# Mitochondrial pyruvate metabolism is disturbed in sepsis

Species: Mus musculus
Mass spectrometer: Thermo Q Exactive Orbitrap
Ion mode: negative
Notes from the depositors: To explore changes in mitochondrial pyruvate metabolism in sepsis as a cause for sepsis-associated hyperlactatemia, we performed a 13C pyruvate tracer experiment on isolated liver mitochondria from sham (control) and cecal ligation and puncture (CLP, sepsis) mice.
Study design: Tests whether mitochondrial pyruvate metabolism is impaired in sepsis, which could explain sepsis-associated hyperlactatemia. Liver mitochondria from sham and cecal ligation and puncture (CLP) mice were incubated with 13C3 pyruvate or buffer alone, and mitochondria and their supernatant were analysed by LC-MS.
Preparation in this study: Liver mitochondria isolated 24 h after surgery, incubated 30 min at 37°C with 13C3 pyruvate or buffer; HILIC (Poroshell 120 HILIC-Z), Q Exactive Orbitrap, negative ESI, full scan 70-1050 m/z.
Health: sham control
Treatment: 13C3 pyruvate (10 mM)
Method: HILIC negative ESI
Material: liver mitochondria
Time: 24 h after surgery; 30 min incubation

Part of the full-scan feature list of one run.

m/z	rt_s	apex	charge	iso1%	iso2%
155.002	270	2.2e6	-	-	-
211.063	270	1.7e6	-	-	-
114.056	273	2.2e6	-	-	-
211.063	273	1.7e6	-	-	-
236.970	274	4.7e6	-	-	-
94.030	275	1.5e6	1	8	-
208.074	275	7.1e5	-	-	-
291.070	275	5.1e5	-	-	-
208.095	277	5.4e5	-	-	-
208.060	277	4.2e6	-	-	-
114.056	277	1.9e6	-	-	-
211.063	277	1.8e6	-	-	-
79.957	279	7.6e6	-	-	-
93.972	281	4.9e5	-	-	-
156.103	281	3.0e6	-	-	-
114.056	281	2.1e6	-	-	-
119.035	282	2.1e6	-	-	-
103.040	286	1.0e6	-	-	-
79.957	287	1.0e7	-	-	-
114.056	288	2.3e6	-	-	-
131.035	288	1.5e6	-	-	-
119.035	289	2.0e6	-	-	-
166.087	289	1.4e6	-	-	-
385.022	290	3.1e6	1	11	-
209.062	291	2.8e6	-	-	-
75.009	291	1.5e6	-	-	-
683.125	291	1.1e6	-	-	-
211.063	291	2.9e6	1	14	-
131.035	291	1.7e6	-	-	-
134.894	292	6.9e5	-	-	-
93.972	292	5.4e5	-	-	-
208.060	293	7.9e6	-	-	-
308.992	293	1.0e6	-	-	-
177.040	294	6.1e5	-	-	-
119.035	294	2.5e6	1	5	-
94.030	294	1.5e6	-	-	-
99.009	294	8.9e5	-	-	-
79.957	295	1.3e7	-	-	-
115.040	295	1.6e6	-	-	-
134.894	295	9.5e5	-	-	-
366.052	295	4.9e5	-	-	-
114.056	295	2.2e6	-	-	-
93.972	295	7.4e5	-	-	-
211.063	296	3.0e6	-	-	-
419.140	296	1.5e6	-	-	-
533.077	296	9.1e5	-	-	-
222.044	296	7.3e5	-	-	-
122.025	297	1.1e6	1	13	-
87.045	297	2.8e6	-	-	-
208.033	297	8.4e5	-	-	-
94.030	298	1.4e6	-	-	-
234.975	299	8.1e6	-	-	-
156.103	299	3.1e6	-	-	-
114.056	299	2.3e6	-	-	-
131.035	299	1.7e6	-	-	-
79.957	299	1.4e7	-	-	-
210.068	299	7.8e6	-	-	-
682.128	299	7.2e5	-	-	-
616.330	299	7.2e5	-	-	-
419.131	300	7.9e6	-	-	-
439.117	300	5.6e6	-	-	-
209.064	300	5.3e6	-	-	-
101.024	300	2.5e6	-	-	-
308.988	300	1.7e6	-	-	-
122.025	300	1.4e6	-	-	-
534.074	300	7.9e5	-	-	-
206.049	301	8.2e5	-	-	-
385.028	301	4.5e5	-	-	-
79.957	301	1.2e7	-	-	-
208.096	303	8.0e5	-	-	-
234.975	303	7.5e6	-	-	-
208.069	305	5.6e6	1	9	-
305.994	305	9.2e5	-	-	-
81.953	305	4.8e5	-	-	-
418.139	305	1.3e7	-	-	-
79.957	305	1.1e7	-	-	-
546.288	305	6.6e6	1	24	-
208.032	305	8.3e5	-	-	-
208.078	305	7.8e5	-	-	-
114.056	306	2.1e6	-	-	-
420.134	306	1.1e6	-	-	-
115.921	306	1.1e6	-	-	-
309.984	306	6.1e5	-	-	-
161.045	306	4.1e6	-	-	-
119.035	306	2.1e6	-	-	-
211.071	306	6.0e5	-	-	-
441.113	307	5.7e5	-	-	-
323.983	307	5.9e5	-	-	-
89.024	308	1.2e6	-	-	-
440.121	308	1.0e6	-	-	-
208.050	308	6.9e5	-	-	-
548.284	308	5.8e5	-	-	-
101.024	309	2.5e6	-	-	-
113.024	309	1.8e6	-	-	-
103.040	309	1.1e6	-	-	-
156.103	310	3.1e6	-	-	-
207.985	310	7.2e5	-	-	-
93.972	310	6.3e5	-	-	-
208.473	310	5.2e5	-	-	-
79.957	310	9.9e6	-	-	-
94.030	310	1.4e6	-	-	-
161.045	311	4.1e6	-	-	-
75.009	311	1.4e6	-	-	-
211.063	311	3.2e6	1	5	-
417.121	311	5.9e5	-	-	-
114.056	313	2.2e6	-	-	-
417.124	313	6.3e5	-	-	-
208.060	314	9.4e6	-	-	-
113.024	314	1.8e6	-	-	-
94.030	314	1.3e6	-	-	-
119.035	314	2.0e6	-	-	-
134.894	315	9.9e5	-	-	-
114.056	315	2.3e6	-	-	-
156.012	317	1.9e6	-	-	-
131.035	317	1.5e6	-	-	-
291.070	317	5.4e5	-	-	-
234.975	318	8.0e6	-	-	-
235.973	318	7.7e6	-	-	-
156.103	318	3.2e6	-	-	-
140.108	318	1.7e6	-	-	-
103.040	318	1.1e6	-	-	-
115.921	318	1.1e6	-	-	-
85.029	318	8.1e5	-	-	-
93.972	318	7.7e5	-	-	-
208.069	319	5.6e6	1	9	-
156.103	320	3.5e6	-	-	-
115.040	320	1.3e6	-	-	-
208.078	320	8.2e5	-	-	-
89.024	321	1.4e6	-	-	-
93.972	321	5.7e5	-	-	-
101.024	322	2.6e6	-	-	-
103.040	322	1.2e6	-	-	-
618.346	322	7.2e5	-	-	-
562.283	322	5.6e5	-	-	-
79.957	323	1.0e7	-	-	-
156.103	323	3.0e6	-	-	-
578.278	323	2.4e6	1	26	5
114.056	323	2.3e6	-	-	-
357.999	323	9.0e5	-	-	-
384.025	323	3.9e6	-	-	-
306.040	323	1.7e6	-	-	-
211.071	323	5.4e5	-	-	-
93.972	324	7.5e5	-	-	-
371.007	324	5.1e5	-	-	-
235.973	325	7.8e6	-	-	-
156.103	325	3.4e6	-	-	-
113.024	325	2.2e6	-	-	-
155.002	325	2.0e6	-	-	-
99.009	325	9.3e5	-	-	-
386.020	326	1.6e6	-	-	-
122.025	326	1.4e6	-	-	-
93.972	326	5.3e5	-	-	-
115.921	326	1.4e6	-	-	-
134.894	326	9.6e5	-	-	-
79.957	329	1.0e7	-	-	-
156.103	329	3.1e6	-	-	-
417.121	329	5.2e5	-	-	-
113.024	329	1.8e6	-	-	-
208.070	330	5.2e6	-	-	-
208.075	330	9.0e5	-	-	-
207.657	330	4.5e5	-	-	-
210.071	331	1.6e6	-	-	-
93.972	332	5.1e5	-	-	-
235.973	332	8.5e6	-	-	-
210.068	332	6.3e6	-	-	-
140.108	332	1.9e6	-	-	-
115.921	332	1.4e6	-	-	-
208.143	332	6.2e5	-	-	-
208.078	332	5.4e5	-	-	-
161.045	334	5.2e6	-	-	-
134.895	334	1.0e6	-	-	-
208.033	334	6.7e5	1	12	-
503.227	334	5.6e5	-	-	-
208.097	334	5.2e5	-	-	-
208.034	334	6.0e5	1	14	-
290.066	336	5.8e6	-	-	-
156.012	337	2.0e6	-	-	-
471.237	337	4.8e5	-	-	-
79.957	339	5.9e6	-	-	-
291.070	339	6.0e5	-	-	-
304.051	340	6.3e5	-	-	-
116.928	342	9.7e6	-	-	-
113.024	342	2.3e6	-	-	-
208.070	342	2.3e6	-	-	-
208.071	342	9.4e5	-	-	-
475.161	342	5.6e5	-	-	-
235.973	342	9.5e6	-	-	-
276.051	342	1.2e6	1	11	-
141.017	344	1.2e7	-	-	-
235.973	345	9.3e6	-	-	-
116.928	347	1.2e7	-	-	-
141.017	348	1.3e7	-	-	-
141.017	354	1.5e7	-	-	-
113.024	354	2.2e6	-	-	-
236.970	355	4.7e6	-	-	-
194.905	355	6.2e5	-	-	-
116.928	362	1.4e7	-	-	-
164.071	362	4.3e6	-	-	-
214.070	364	7.8e5	-	-	-
114.056	368	2.9e6	-	-	-
156.103	368	4.8e6	-	-	-
187.108	371	2.2e6	1	8	-
219.080	371	4.5e5	-	-	-
201.124	371	8.3e6	1	9	-
231.134	371	4.6e6	1	11	-
281.113	371	9.6e5	1	14	-
258.145	372	6.2e5	-	-	-
217.119	373	2.0e6	1	11	-
155.002	375	5.1e6	-	-	-
161.045	375	4.6e6	-	-	-
155.002	377	4.9e6	-	-	-
116.928	378	1.2e7	-	-	-
158.118	378	6.9e6	1	9	-
335.077	379	5.5e5	-	-	-
240.121	379	4.8e5	-	-	-
193.082	380	1.0e7	1	4	-
275.084	380	8.9e5	-	-	-
310.019	380	6.6e5	-	-	-
174.954	385	1.0e6	-	-	-
236.970	385	1.1e7	-	-	-
220.959	385	1.5e6	-	-	-
202.987	385	7.8e5	-	-	-
116.928	388	1.5e7	-	-	-
221.957	390	2.5e6	-	-	-
177.968	390	2.0e6	-	-	-
222.955	390	5.8e5	-	-	-
257.924	390	4.8e5	-	-	-
98.061	390	5.3e5	-	-	-
244.129	393	1.0e6	-	-	-
113.024	397	2.3e6	-	-	-
151.062	398	8.5e5	-	-	-
217.082	398	1.1e6	-	-	-
215.139	399	2.2e6	1	11	-
148.052	399	1.0e6	-	-	-
157.091	401	1.2e7	-	-	-
146.046	401	1.2e7	-	-	-
156.085	401	1.5e6	-	-	-
112.098	401	7.7e5	-	-	-
274.029	401	6.2e5	-	-	-
179.073	401	5.7e5	-	-	-
141.017	402	1.4e7	-	-	-
146.046	403	1.5e7	1	8	25
151.062	403	4.6e6	-	-	-
149.056	403	2.9e6	-	-	-
150.059	403	2.6e6	-	-	-
102.056	403	1.0e6	-	-	-
228.048	403	5.1e5	-	-	-
168.028	404	9.4e5	-	-	-
262.983	404	7.9e5	-	-	-
261.985	404	5.0e5	-	-	-
383.112	408	5.4e5	-	-	-
371.192	408	7.2e5	-	-	-
333.057	410	1.2e7	1	10	2
141.019	413	5.2e5	-	-	-
113.024	415	2.3e6	-	-	-
208.064	416	8.1e6	-	-	-
115.921	416	3.9e6	-	-	-
171.041	416	5.3e5	-	-	-
184.895	420	8.8e5	-	-	-
132.030	421	3.3e6	1	5	-
241.011	422	7.4e5	-	-	-
258.037	423	8.0e5	-	-	-
154.012	423	5.9e5	-	-	-
248.968	423	5.9e5	-	-	-
260.088	424	1.1e6	1	10	-
87.045	426	3.3e6	-	-	-
113.024	427	2.2e6	-	-	-
302.962	431	9.0e5	-	-	-
113.024	433	2.3e6	-	-	-
155.002	434	8.3e6	-	-	-
193.035	434	2.0e6	1	7	-
353.941	434	6.6e5	-	-	-
316.120	439	6.4e5	-	-	-
140.108	440	2.9e6	-	-	-
322.185	442	1.6e6	-	-	-
155.002	443	8.8e6	-	-	-
411.934	444	4.5e5	-	-	-
303.959	447	1.5e6	-	-	-
140.986	447	6.8e5	-	-	-
132.066	448	6.0e5	-	-	-
271.939	450	4.7e6	-	-	-
251.103	451	2.0e6	-	-	-
280.175	452	6.4e5	-	-	-
155.002	452	9.1e6	-	-	-
279.134	457	4.9e5	-	-	-
224.059	462	1.2e6	-	-	-
292.129	464	2.4e6	1	16	-
318.227	464	9.6e5	-	-	-
247.111	464	2.8e6	1	10	-
195.051	466	3.1e6	1	6	-
324.092	471	4.8e5	-	-	-
127.001	472	4.0e6	1	3	-
290.952	473	9.1e5	-	-	-
155.002	475	1.1e7	-	-	-
233.096	478	6.0e5	-	-	-
262.165	480	1.0e6	-	-	-
372.187	481	6.5e5	-	-	-
155.002	482	1.1e7	-	-	-
118.030	482	7.3e5	-	-	-
135.030	482	6.0e5	-	-	-
134.047	484	1.2e7	-	-	-
159.122	484	5.4e5	-	-	-
134.047	487	1.3e7	-	-	-
206.049	488	8.9e5	-	-	-
240.121	488	6.2e5	-	-	-
155.002	492	1.1e7	-	-	-
162.893	493	8.4e5	-	-	-
236.111	493	6.0e5	-	-	-
202.026	493	4.6e5	-	-	-
172.022	494	4.8e5	-	-	-
235.108	495	5.3e6	-	-	-
201.025	495	3.3e6	-	-	-
223.019	495	2.5e6	-	-	-
160.893	495	6.6e5	-	-	-
203.023	495	5.1e5	-	-	-
171.027	495	7.5e5	-	-	-
343.089	495	4.9e5	-	-	-
525.051	496	4.5e5	-	-	-
370.135	496	4.2e6	1	15	-
382.028	496	3.1e6	1	13	42
327.106	496	1.9e6	-	-	-
356.002	496	1.7e6	1	11	-
443.048	496	1.6e6	-	-	-
483.132	496	5.5e5	-	-	-
444.045	496	5.5e5	-	-	-
358.098	496	5.1e5	-	-	-
502.205	496	4.7e5	-	-	-
312.093	497	6.9e6	1	11	-
354.103	497	3.5e6	1	15	-
329.083	497	3.2e6	1	12	-
383.026	497	2.7e6	1	12	-
342.103	497	1.9e6	1	13	-
408.112	497	1.6e6	1	15	-
356.119	497	9.4e5	-	-	-
533.186	497	5.7e5	-	-	-
340.087	497	4.8e5	-	-	-
302.064	498	1.4e7	1	11	33
442.050	498	1.5e6	-	-	-
364.064	498	1.3e6	-	-	-
357.113	498	1.1e6	-	-	-
147.020	498	1.0e6	-	-	-
135.044	498	9.9e5	-	-	-
368.119	498	8.7e5	-	-	-
425.214	498	6.2e5	-	-	-
107.036	498	5.0e5	-	-	-
221.092	498	3.2e6	1	11	-
355.004	498	7.2e5	-	-	-
234.871	499	5.1e5	-	-	-
402.132	499	5.7e5	-	-	-
218.006	499	5.3e5	-	-	-
103.040	501	1.3e7	-	-	-
401.128	501	3.5e6	-	-	-
299.004	502	1.2e6	-	-	-
240.870	503	8.5e5	-	-	-
256.118	503	4.9e5	-	-	-
155.002	503	1.2e7	-	-	-
317.975	503	7.6e6	-	-	-
316.977	503	4.9e6	1	8	-
341.107	503	1.8e6	-	-	-
143.991	503	9.3e5	-	-	-
172.134	503	8.9e5	-	-	-
283.027	503	6.8e5	-	-	-
116.972	504	8.0e5	-	-	-
292.129	504	6.0e5	-	-	-
251.103	505	9.1e5	-	-	-
305.021	505	6.9e5	-	-	-
238.869	505	6.4e5	-	-	-
335.076	506	6.6e5	-	-	-
103.040	507	1.4e7	-	-	-
155.002	507	1.2e7	-	-	-
153.056	507	1.5e6	-	-	-
398.980	507	1.0e6	-	-	-
300.126	508	2.7e6	1	13	-
172.958	509	1.6e6	-	-	-
237.870	509	5.7e5	-	-	-
245.042	509	5.9e6	1	7	-
399.978	509	1.2e6	-	-	-
183.027	510	4.7e5	-	-	-
185.043	510	3.5e6	-	-	-
207.952	510	6.7e5	-	-	-
318.978	510	6.4e5	-	-	-
236.979	510	5.7e5	-	-	-
211.929	511	2.6e6	-	-	-
156.001	511	7.0e5	-	-	-
130.087	511	6.3e5	-	-	-
155.002	513	1.3e7	-	-	-
142.020	513	1.7e6	-	-	-
293.931	513	7.9e5	-	-	-
175.962	513	7.1e5	-	-	-
208.950	513	5.5e6	-	-	-
103.040	514	1.5e7	-	-	-
158.939	514	6.4e5	-	-	-
115.921	515	1.3e7	-	-	-
217.002	515	8.4e6	-	-	-
191.947	515	8.2e5	-	-	-
108.996	515	4.6e5	-	-	-
94.981	516	2.8e6	-	-	-
238.968	516	2.6e6	-	-	-
169.012	516	1.5e6	-	-	-
240.968	516	6.5e5	-	-	-
